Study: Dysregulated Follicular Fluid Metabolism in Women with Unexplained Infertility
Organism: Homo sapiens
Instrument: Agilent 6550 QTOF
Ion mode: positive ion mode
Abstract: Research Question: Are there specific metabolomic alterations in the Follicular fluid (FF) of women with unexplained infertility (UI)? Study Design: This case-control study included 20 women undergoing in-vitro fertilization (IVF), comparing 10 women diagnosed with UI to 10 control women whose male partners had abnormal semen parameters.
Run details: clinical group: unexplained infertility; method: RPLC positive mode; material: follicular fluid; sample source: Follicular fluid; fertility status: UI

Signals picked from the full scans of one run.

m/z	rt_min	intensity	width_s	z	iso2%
742.615	16.04	8.2e3	203	-	-
728.600	16.04	7.7e3	247	1	45
639.654	16.04	6.0e3	249	-	-
624.634	16.04	5.9e3	236	-	-
604.436	16.04	2.5e3	234	-	-
938.810	16.04	2.2e3	161	-	-
858.662	16.04	2.2e3	182	-	-
825.768	16.12	1.3e4	246	-	-
769.705	16.12	5.6e3	255	-	-
948.887	16.12	3.4e3	222	-	-
672.531	16.12	3.3e3	240	-	-
950.903	16.12	3.2e3	256	1	-
909.859	16.12	2.9e3	226	-	-
988.920	16.12	2.3e3	216	-	-
844.720	16.12	2.1e3	29	-	-
614.480	16.12	2.1e3	72	-	-
974.796	16.12	2.1e3	46	-	-
881.828	16.18	6.0e3	275	-	-
920.854	16.18	4.3e3	271	-	-
854.801	16.18	4.1e3	241	-	-
570.454	16.18	2.5e3	240	-	-
165.126	16.18	2.5e3	193	-	-
618.453	16.18	2.0e3	43	-	-
956.852	16.18	2.0e3	88	-	-
710.513	16.26	7.0e3	261	-	-
798.674	16.26	4.6e3	255	-	-
422.381	16.26	4.1e3	267	-	-
716.532	16.26	3.6e3	241	-	-
556.438	16.26	2.8e3	240	-	-
193.121	16.26	2.8e3	132	-	-
482.401	16.26	2.5e3	214	-	-
816.699	16.26	2.4e3	43	-	-
678.470	16.26	2.0e3	98	-	-
468.388	16.26	1.6e3	31	-	-
149.095	16.32	4.0e3	239	-	-
326.222	16.32	2.1e3	135	-	-
397.181	16.32	2.1e3	122	-	-
595.597	16.32	1.7e3	26	-	-
576.469	16.32	1.7e3	51	-	-
714.584	16.41	6.7e3	244	-	-
628.494	16.41	2.6e3	237	-	-
283.174	16.41	2.5e3	232	-	-
554.459	16.41	2.3e3	187	-	-
706.432	16.41	2.0e3	47	-	-
732.547	16.41	2.0e3	67	-	-
822.463	16.41	1.9e3	68	-	-
308.206	16.41	1.9e3	30	-	-
548.360	16.41	1.7e3	56	-	-
284.205	16.47	5.3e3	247	-	-
475.293	16.47	2.8e3	34	-	-
532.412	16.47	2.6e3	59	-	-
702.580	16.47	2.2e3	21	-	-
630.555	16.47	1.6e3	29	-	-
434.272	16.55	1.2e4	265	1	-
461.270	16.55	8.2e3	283	-	-
408.365	16.55	8.1e3	240	1	-
452.391	16.55	7.3e3	250	1	-
364.340	16.55	7.0e3	195	-	-
327.204	16.55	6.2e3	271	-	-
436.395	16.55	6.1e3	247	-	-
496.417	16.55	5.7e3	261	-	-
392.371	16.55	4.7e3	232	-	-
540.443	16.55	4.5e3	269	-	-
466.405	16.55	3.8e3	255	-	-
506.331	16.55	3.8e3	262	-	-
584.467	16.55	3.6e3	261	-	-
480.421	16.55	3.4e3	244	-	-
597.606	16.55	3.4e3	222	-	-
416.283	16.55	2.9e3	241	-	-
313.189	16.55	2.7e3	256	-	-
524.452	16.55	2.6e3	241	-	-
723.523	16.55	2.6e3	183	-	-
474.284	16.55	2.5e3	118	-	-
702.523	16.55	2.1e3	21	-	-
687.554	16.55	1.9e3	126	-	-
530.400	16.55	1.9e3	34	-	-
560.458	16.55	1.8e3	31	-	-
311.231	16.61	1.2e4	283	1	-
298.201	16.61	1.1e4	259	1	-
297.214	16.61	7.7e3	294	-	-
492.313	16.61	6.5e3	278	-	-
297.194	16.61	6.5e3	262	-	-
575.094	16.61	5.8e3	250	-	-
550.624	16.61	5.5e3	264	-	-
450.355	16.61	4.2e3	255	-	-
478.386	16.61	3.3e3	257	-	-
512.500	16.61	3.3e3	247	-	-
504.337	16.61	3.1e3	245	-	-
448.297	16.61	2.9e3	234	-	-
352.319	16.61	2.3e3	211	-	-
644.498	16.61	2.2e3	59	-	-
646.450	16.61	2.1e3	51	-	-
444.400	16.61	2.0e3	17	-	-
646.356	16.61	1.9e3	21	-	-
130.158	16.69	1.1e4	240	-	-
302.303	16.69	8.8e3	29	-	-
326.376	16.69	8.1e3	187	-	-
583.251	16.69	7.8e3	35	-	-
246.241	16.69	7.1e3	30	-	-
376.200	16.69	5.9e3	241	-	-
